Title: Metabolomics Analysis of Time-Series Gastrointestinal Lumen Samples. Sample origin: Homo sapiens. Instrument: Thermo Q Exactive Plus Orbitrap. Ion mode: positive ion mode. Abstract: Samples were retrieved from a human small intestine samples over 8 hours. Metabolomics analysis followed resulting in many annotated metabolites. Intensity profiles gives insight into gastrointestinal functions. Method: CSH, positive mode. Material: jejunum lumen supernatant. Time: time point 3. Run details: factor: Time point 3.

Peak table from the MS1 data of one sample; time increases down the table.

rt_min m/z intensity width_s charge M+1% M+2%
0.02 130.160 1.2e6 2 - - -
0.24 130.160 1.2e6 4 - - -
0.28 130.160 1.3e6 4 - - -
0.32 141.001 3.7e6 6 - - -
0.38 570.312 4.5e6 2 1 29 -
0.38 533.328 3.8e6 2 1 29 -
0.38 365.107 1.7e6 1 - - -
0.38 498.290 8.6e5 2 - - -
0.38 516.301 8.5e5 2 - - -
0.40 258.111 4.9e6 3 1 9 2
0.40 280.093 1.1e6 2 - - -
0.40 138.056 1.0e6 2 1 6 -
0.41 226.952 3.5e6 2 - - -
0.41 173.079 3.3e6 2 1 8 -
0.41 241.204 2.3e6 2 - - -
0.41 236.073 2.1e6 3 1 10 -
0.41 217.105 2.1e6 2 - - -
0.41 132.102 2.0e6 2 1 8 -
0.41 162.113 1.7e6 2 - - -
0.41 430.915 1.1e6 2 - - -
0.41 158.965 1.0e6 1 - - -
0.41 362.928 9.5e5 2 - - -
0.42 195.124 1.6e6 4 1 7 -
0.42 243.184 1.3e6 2 2 29 -
0.42 151.097 1.2e6 3 1 6 -
0.42 166.087 9.8e5 4 1 11 -
0.43 163.124 1.0e6 1 - - -
0.44 141.001 3.5e6 2 - - -
0.44 533.328 9.2e6 2 1 30 5
0.44 570.312 4.3e6 2 1 32 7
0.44 498.290 1.9e6 2 1 26 -
0.44 516.301 1.8e6 2 1 28 -
0.44 249.158 1.6e6 2 1 11 -
0.44 299.127 1.6e6 2 1 17 -
0.44 194.116 1.2e6 2 - - -
0.44 340.261 1.1e6 2 1 19 -
0.44 480.280 1.0e6 2 1 27 -
0.44 538.283 9.8e5 2 1 29 -
0.44 462.269 8.3e5 2 1 21 -
0.45 227.176 1.7e7 2 1 12 1
0.45 286.202 5.4e6 3 1 17 -
0.45 130.160 5.1e6 3 1 9 -
0.45 283.153 4.1e6 2 1 14 -
0.45 453.345 3.1e6 2 1 31 5
0.45 172.134 2.1e6 3 1 9 -
0.45 251.138 1.5e6 3 1 14 -
0.45 135.102 1.0e6 4 - - -
0.45 308.187 8.2e5 3 1 19 -
0.46 306.229 1.1e6 2 1 19 -
0.46 229.156 1.1e6 3 1 11 -
0.46 123.117 8.2e5 3 - - -
0.47 310.202 3.8e6 2 1 20 -
0.47 279.171 1.1e6 3 1 29 -
0.47 544.272 8.4e5 4 1 26 -
0.47 517.333 2.9e7 2 1 30 4
0.47 464.285 2.6e7 2 1 28 3
0.47 482.295 1.0e7 2 1 29 3
0.47 141.001 3.7e6 2 - - -
0.47 522.288 2.2e6 2 1 30 -
0.47 545.364 2.0e6 2 1 33 -
0.47 999.606 1.4e6 2 1 68 -
0.47 182.191 1.3e6 3 1 14 -
0.48 313.156 9.2e5 4 1 25 -
0.49 500.306 2.1e7 2 1 28 3
0.49 347.161 1.3e7 2 1 19 3
0.49 315.135 9.7e6 3 1 18 2
0.49 392.219 3.9e6 2 1 20 3
0.49 333.146 2.4e6 3 1 20 -
0.49 180.103 1.7e6 2 1 11 -
0.49 369.143 1.5e6 2 1 22 -
0.49 302.234 1.4e6 2 - - -
0.49 334.224 1.1e6 2 1 17 -
0.50 432.313 3.0e6 2 1 24 -
0.50 575.375 3.0e6 2 1 36 -
0.50 289.250 2.9e6 2 1 17 -
0.50 207.160 2.3e6 2 - - -
0.50 414.302 2.1e6 2 1 30 -
0.50 450.323 1.5e6 2 1 27 -
0.51 226.181 8.1e6 2 1 13 -
0.51 244.192 5.1e6 2 1 13 -
0.51 314.234 4.2e6 2 1 18 1
0.51 613.304 2.8e6 2 1 45 -
0.51 338.234 1.7e6 2 1 21 -
0.51 336.183 1.7e6 2 1 20 -
0.51 266.174 1.4e6 2 - - -
0.51 356.244 8.4e5 2 - - -
0.51 466.318 6.8e7 2 1 29 5
0.51 448.307 1.9e7 2 1 29 3
0.51 483.345 1.9e7 2 1 29 6
0.51 430.297 1.6e7 2 1 28 -
0.51 953.611 1.3e7 2 1 57 18
0.51 948.656 9.5e6 2 1 60 -
0.51 511.376 8.8e6 2 1 31 -
0.51 488.300 6.3e6 2 1 26 6
0.51 412.286 6.1e6 2 1 28 -
0.51 931.629 5.4e6 2 1 54 -
0.51 363.156 2.8e6 3 1 19 -
0.51 629.300 1.7e6 2 1 42 9
0.51 510.356 1.3e6 2 - - -
0.51 975.594 1.2e6 2 - - -
0.51 775.321 1.1e6 2 1 39 14
0.51 219.175 8.8e5 3 1 17 -
0.52 255.114 9.4e5 2 - - -
0.53 358.260 4.2e6 2 1 20 -
0.53 345.182 1.2e6 2 1 20 -
0.54 130.160 1.3e6 12 - - -
0.54 340.250 1.2e6 3 1 21 -
0.55 328.249 2.1e7 2 1 19 2
0.55 141.001 3.6e6 6 - - -
0.55 534.348 1.4e6 2 1 32 -
0.56 228.197 7.0e6 3 1 15 -
0.56 466.300 3.2e6 2 1 27 -
0.56 273.255 3.0e6 3 1 17 -
0.56 761.342 1.7e6 2 1 41 10
0.56 316.250 1.6e6 3 1 20 -
0.56 250.179 1.4e6 3 1 14 -
0.56 484.311 1.2e6 2 1 34 -
0.57 501.338 2.5e6 2 1 30 -
0.57 322.239 8.8e5 2 1 27 -
0.59 731.331 1.1e6 3 1 38 -
0.59 753.314 9.1e5 1 1 40 -
0.59 384.276 8.3e5 2 1 17 -
0.60 387.182 1.8e6 3 1 28 -
0.60 404.208 1.7e6 2 1 24 -
0.60 432.312 8.6e7 2 1 29 5
0.60 414.302 6.3e7 2 1 29 5
0.60 467.350 1.9e7 2 1 29 5
0.60 495.381 1.7e7 2 1 30 6
0.60 472.305 1.6e7 2 1 29 5
0.60 899.639 1.5e7 2 1 58 19
0.60 921.621 1.3e7 2 1 58 20
0.60 494.360 3.3e6 2 1 25 -
0.61 348.203 1.2e6 2 - - -
0.62 304.177 2.7e6 2 1 18 -
0.62 329.151 9.0e5 4 1 23 -
0.62 342.265 8.6e6 3 1 20 2
0.63 345.182 2.6e6 3 1 23 -
0.63 343.297 2.0e6 2 - - -
0.64 450.323 1.2e8 2 1 29 4
0.64 921.621 2.3e7 2 1 57 18
0.64 899.639 1.2e7 2 1 56 18
0.64 613.304 8.1e6 2 1 41 7
0.64 141.001 3.6e6 5 - - -
0.64 629.299 9.3e5 2 1 36 -
0.64 456.370 9.2e5 2 - - -
0.65 158.155 1.3e7 2 1 9 -
0.65 225.197 1.7e6 2 1 13 -
0.66 386.292 8.4e6 2 1 25 -
0.68 392.281 2.4e6 2 1 25 -
0.69 368.281 3.2e6 2 1 27 -
0.70 356.281 3.2e7 2 1 22 3
0.70 274.275 1.4e6 2 1 17 -
0.71 382.297 3.4e6 2 1 21 4
0.71 344.281 1.7e6 2 1 21 -
0.72 141.001 3.6e6 5 - - -
0.73 341.281 3.8e7 2 1 21 2
0.73 428.386 2.2e6 2 1 26 -
0.73 442.402 1.6e6 2 1 29 -
0.74 613.304 9.5e6 2 1 40 9
0.74 629.299 1.2e6 3 1 38 8
0.74 509.397 9.1e5 3 1 34 -
0.74 635.286 8.3e5 2 1 32 -
0.75 534.321 1.4e6 2 1 31 -
0.75 568.327 1.2e6 2 1 30 -
0.75 661.290 1.0e6 2 - - -
0.75 516.310 8.6e5 2 1 28 -
0.76 358.296 2.2e7 1 1 21 -
0.76 468.310 1.4e7 1 1 25 4
0.76 370.296 9.3e6 2 1 23 2
0.76 416.317 5.6e6 2 - - -
0.76 412.307 3.3e6 2 1 24 -
0.76 394.297 2.6e6 2 1 22 -
0.76 544.332 2.2e6 1 - - -
0.76 492.310 2.2e6 2 1 26 -
0.76 360.313 1.8e6 1 - - -
0.76 214.253 1.6e6 1 - - -
0.76 597.273 1.5e6 2 - - -
0.76 230.249 1.3e6 2 - - -
0.76 376.307 1.0e6 2 - - -
0.76 191.180 8.5e5 2 - - -
0.81 141.001 3.6e6 3 - - -
0.82 130.160 1.4e6 6 - - -
0.86 370.297 1.3e6 5 1 24 -
0.92 542.326 1.5e7 5 1 32 7
0.92 564.308 8.1e5 4 1 35 -
0.95 468.310 1.3e7 4 1 22 4
0.95 518.326 1.9e7 6 1 29 5
0.95 540.308 8.4e5 6 1 30 -
0.98 613.304 7.4e6 4 1 38 8
0.98 141.001 3.7e6 18 - - -
0.98 635.286 9.4e5 4 1 37 -
0.99 130.160 1.4e6 6 - - -
1.04 494.326 5.5e7 6 1 27 5
1.04 422.376 1.1e6 5 1 26 -
1.05 516.308 3.9e6 5 1 29 -
1.05 304.301 1.1e6 4 1 22 -
1.05 308.257 9.6e5 3 1 19 -
1.06 130.160 1.6e6 7 - - -
1.07 286.275 6.4e6 4 1 20 3
1.07 268.264 3.5e6 4 1 18 -
